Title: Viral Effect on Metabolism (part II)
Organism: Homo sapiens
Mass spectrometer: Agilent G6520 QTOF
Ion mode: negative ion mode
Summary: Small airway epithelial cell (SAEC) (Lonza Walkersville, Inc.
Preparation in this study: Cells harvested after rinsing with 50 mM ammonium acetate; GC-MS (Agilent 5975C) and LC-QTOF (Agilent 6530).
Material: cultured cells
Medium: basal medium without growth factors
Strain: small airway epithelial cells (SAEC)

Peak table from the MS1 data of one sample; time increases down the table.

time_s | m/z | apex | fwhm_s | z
1726 | 287.101 | 1.2e3 | 49 | -
1727 | 205.054 | 2.5e3 | 482 | -
1727 | 463.284 | 1.1e3 | 13 | -
1730 | 215.037 | 1.4e3 | 17 | -
1730 | 591.337 | 1.4e3 | 85 | -
1730 | 236.177 | 1.0e3 | 7 | -
1731 | 271.083 | 3.0e3 | 138 | 1
1731 | 447.273 | 2.1e3 | 58 | -
1731 | 449.287 | 1.8e3 | 66 | -
1732 | 463.289 | 1.3e3 | 11 | -
1732 | 366.054 | 1.2e3 | 52 | -
1732 | 356.994 | 1.2e3 | 144 | -
1734 | 248.048 | 1.3e3 | 7 | -
1734 | 183.008 | 1.1e3 | 71 | -
1734 | 592.330 | 1.1e3 | 74 | -
1736 | 291.102 | 1.8e3 | 69 | -
1736 | 287.045 | 1.0e3 | 35 | -
1737 | 316.063 | 1.1e3 | 51 | -
1738 | 263.040 | 2.3e3 | 23 | -
1738 | 307.015 | 1.8e3 | 9 | -
1739 | 307.012 | 2.1e3 | 52 | -
1739 | 258.923 | 1.7e3 | 10 | -
1740 | 435.274 | 1.4e3 | 8 | -
1740 | 383.117 | 1.3e3 | 43 | -
1741 | 460.295 | 1.2e3 | 6 | -
1742 | 288.908 | 1.2e3 | 13 | -
1742 | 250.036 | 1.0e3 | 18 | -
1742 | 301.070 | 9.9e2 | 47 | -
1743 | 254.022 | 1.4e3 | 32 | -
1743 | 565.327 | 1.1e3 | 21 | -
1744 | 325.184 | 1.5e3 | 61 | -
1745 | 263.042 | 2.1e3 | 100 | -
1745 | 268.156 | 1.2e3 | 35 | -
1745 | 293.175 | 1.0e3 | 13 | -
1746 | 475.305 | 1.3e3 | 10 | -
1748 | 254.023 | 1.4e3 | 47 | -
1749 | 605.997 | 1.1e3 | 241 | -
1751 | 435.277 | 1.4e3 | 30 | -
1751 | 194.985 | 1.1e3 | 25 | -
1752 | 194.938 | 1.9e3 | 28 | -
1752 | 195.039 | 1.2e3 | 10 | -
1754 | 210.923 | 1.6e3 | 32 | -
1754 | 489.303 | 1.1e3 | 9 | -
1755 | 347.085 | 1.2e3 | 36 | -
1756 | 419.248 | 1.1e3 | 8 | -
1756 | 417.270 | 9.9e2 | 8 | -
1757 | 344.993 | 2.0e3 | 26 | -
1757 | 352.037 | 1.9e3 | 39 | -
1757 | 293.178 | 1.3e3 | 114 | -
1757 | 352.089 | 1.0e3 | 14 | -
1757 | 377.189 | 9.8e2 | 37 | -
1760 | 327.014 | 2.2e3 | 10 | -
1760 | 119.136 | 1.1e3 | 22 | -
1761 | 220.065 | 2.1e3 | 37 | -
1761 | 254.075 | 1.1e3 | 36 | -
1763 | 473.279 | 1.3e3 | 7 | -
1765 | 174.957 | 2.7e3 | 172 | -
1765 | 195.035 | 1.5e3 | 28 | -
1765 | 315.253 | 1.2e3 | 23 | -
1766 | 365.257 | 1.2e3 | 9 | -
1766 | 316.063 | 1.0e3 | 18 | -
1767 | 261.058 | 1.8e3 | 110 | -
1767 | 341.029 | 1.8e3 | 162 | -
1768 | 261.127 | 1.3e3 | 34 | -
1769 | 307.012 | 1.9e3 | 16 | -
1770 | 271.029 | 2.1e3 | 11 | -
1770 | 599.376 | 1.1e3 | 67 | -
1773 | 208.935 | 2.6e3 | 257 | -
1773 | 237.089 | 1.2e3 | 8 | -
1773 | 475.295 | 1.1e3 | 6 | -
1773 | 287.101 | 1.1e3 | 33 | -
1773 | 418.254 | 9.9e2 | 14 | -
1774 | 234.049 | 1.2e3 | 54 | -
1774 | 261.124 | 1.1e3 | 7 | -
1774 | 397.133 | 1.1e3 | 12 | -
1774 | 316.061 | 1.1e3 | 18 | -
1775 | 544.969 | 1.2e3 | 9 | -
1775 | 391.240 | 1.1e3 | 17 | -
1776 | 211.065 | 1.8e3 | 115 | -
1777 | 327.013 | 2.3e3 | 11 | -
1777 | 194.939 | 2.0e3 | 8 | -
1777 | 383.121 | 1.2e3 | 16 | -
1777 | 289.077 | 9.9e2 | 18 | -
1778 | 609.357 | 1.2e3 | 69 | -
1779 | 326.022 | 1.0e3 | 40 | -
1780 | 194.057 | 1.3e3 | 113 | -
1780 | 366.053 | 1.1e3 | 40 | -
1780 | 446.272 | 1.1e3 | 70 | -
1781 | 449.281 | 1.1e3 | 8 | -
1783 | 215.036 | 1.7e3 | 76 | -
1783 | 480.969 | 1.3e3 | 91 | -
1784 | 194.936 | 1.9e3 | 26 | -
1785 | 255.025 | 2.1e3 | 43 | -
1785 | 448.261 | 1.7e3 | 12 | -
1785 | 261.056 | 1.6e3 | 26 | -
1785 | 434.292 | 1.6e3 | 35 | -
1786 | 530.962 | 1.0e3 | 21 | -
1786 | 287.101 | 9.8e2 | 31 | -
1787 | 344.989 | 2.3e3 | 27 | -
1787 | 194.984 | 1.2e3 | 11 | -
1788 | 372.109 | 1.4e3 | 62 | -
1788 | 237.090 | 1.1e3 | 27 | -
1789 | 261.059 | 2.4e3 | 48 | -
1789 | 137.028 | 2.3e3 | 5 | -
1789 | 882.999 | 1.9e3 | 4 | -
1789 | 325.183 | 1.9e3 | 70 | -
1789 | 447.273 | 1.8e3 | 94 | -
1789 | 269.247 | 1.8e3 | 85 | -
1789 | 191.020 | 1.8e3 | 81 | -
1789 | 807.988 | 1.6e3 | 5 | -
1789 | 291.103 | 1.5e3 | 33 | -
1789 | 255.377 | 1.4e3 | 28 | -
1789 | 261.126 | 1.3e3 | 70 | -
1789 | 279.232 | 1.1e3 | 7 | -
1790 | 307.010 | 2.1e3 | 25 | -
1790 | 286.912 | 2.1e3 | 249 | -
1790 | 418.249 | 1.1e3 | 34 | -
1791 | 234.925 | 1.0e3 | 64 | -
1792 | 463.289 | 1.2e3 | 18 | -
1793 | 345.088 | 1.7e3 | 148 | -
1793 | 297.152 | 1.3e3 | 87 | -
1793 | 195.037 | 1.3e3 | 43 | -
1793 | 347.011 | 1.2e3 | 135 | -
1794 | 352.035 | 1.6e3 | 6 | -
1794 | 365.256 | 1.4e3 | 60 | -
1794 | 304.169 | 1.3e3 | 170 | -
1794 | 706.993 | 1.1e3 | 231 | -
1795 | 125.008 | 1.1e3 | 19 | -
1796 | 183.007 | 1.6e3 | 73 | -
1796 | 461.290 | 1.4e3 | 65 | -
1797 | 590.352 | 9.8e2 | 23 | -
1798 | 263.041 | 2.7e3 | 45 | -
1798 | 263.102 | 1.3e3 | 12 | -
1799 | 275.219 | 1.6e3 | 67 | -
1800 | 352.040 | 1.7e3 | 7 | -
1801 | 194.984 | 1.0e3 | 8 | -
1802 | 237.093 | 1.0e3 | 22 | -
1804 | 254.020 | 1.0e3 | 9 | -
1806 | 402.995 | 1.0e3 | 96 | -
1806 | 354.855 | 9.9e2 | 52 | -
1808 | 307.014 | 2.1e3 | 27 | -
1808 | 194.982 | 1.3e3 | 7 | -
1811 | 344.995 | 1.5e3 | 11 | -
1811 | 475.294 | 1.1e3 | 10 | -
1812 | 344.990 | 1.8e3 | 45 | -
1812 | 459.305 | 1.3e3 | 25 | -
1814 | 234.050 | 1.0e3 | 15 | -
1815 | 220.064 | 1.6e3 | 18 | -
1815 | 286.050 | 1.3e3 | 9 | -
1815 | 591.336 | 1.1e3 | 38 | -
1817 | 263.102 | 1.1e3 | 28 | -
1817 | 145.032 | 1.0e3 | 38 | -
1818 | 152.035 | 1.1e3 | 16 | -
1819 | 334.146 | 1.4e3 | 14 | -
1819 | 194.986 | 1.0e3 | 9 | -
1819 | 315.252 | 9.8e2 | 42 | -
1819 | 178.986 | 9.8e2 | 26 | -
1819 | 388.128 | 9.8e2 | 11 | -
1820 | 237.091 | 1.2e3 | 11 | -
1821 | 463.287 | 1.1e3 | 50 | -
1824 | 220.066 | 1.7e3 | 100 | -
1824 | 434.289 | 1.3e3 | 12 | -
1824 | 418.248 | 1.1e3 | 19 | -
1825 | 255.027 | 1.9e3 | 69 | -
1825 | 254.023 | 1.1e3 | 26 | -
1825 | 269.043 | 1.1e3 | 63 | -
1825 | 609.353 | 9.9e2 | 46 | -
1826 | 248.053 | 1.6e3 | 20 | -
1826 | 391.236 | 9.9e2 | 17 | -
1827 | 361.190 | 1.3e3 | 173 | -
1828 | 444.972 | 2.0e3 | 252 | -
1828 | 383.120 | 1.2e3 | 30 | -
1828 | 435.278 | 1.2e3 | 64 | -
1828 | 138.020 | 1.1e3 | 61 | -
1829 | 307.010 | 1.8e3 | 21 | -
1829 | 459.309 | 1.4e3 | 100 | -
1830 | 194.938 | 2.0e3 | 49 | -
1830 | 434.291 | 1.5e3 | 17 | -
1831 | 119.136 | 1.2e3 | 31 | -
1831 | 377.189 | 1.0e3 | 31 | -
1833 | 196.997 | 1.6e3 | 28 | -
1833 | 199.168 | 1.5e3 | 9 | -
1834 | 215.035 | 1.8e3 | 72 | -
1834 | 237.089 | 1.3e3 | 29 | -
1834 | 276.049 | 1.3e3 | 133 | -
1834 | 288.910 | 1.2e3 | 103 | -
1835 | 210.923 | 1.4e3 | 22 | -
1836 | 291.101 | 1.7e3 | 61 | -
1836 | 194.055 | 1.1e3 | 16 | -
1836 | 326.020 | 1.1e3 | 58 | -
1836 | 269.046 | 1.0e3 | 13 | -
1837 | 530.965 | 1.2e3 | 39 | -
1837 | 293.178 | 1.2e3 | 26 | -
1839 | 271.024 | 2.0e3 | 107 | -
1839 | 414.255 | 1.4e3 | 21 | 1
1840 | 116.997 | 1.1e3 | 15 | -
1841 | 241.216 | 1.7e3 | 12 | 1
1842 | 390.251 | 1.2e3 | 29 | -
1842 | 449.281 | 1.1e3 | 26 | -
1843 | 366.052 | 1.5e3 | 86 | -
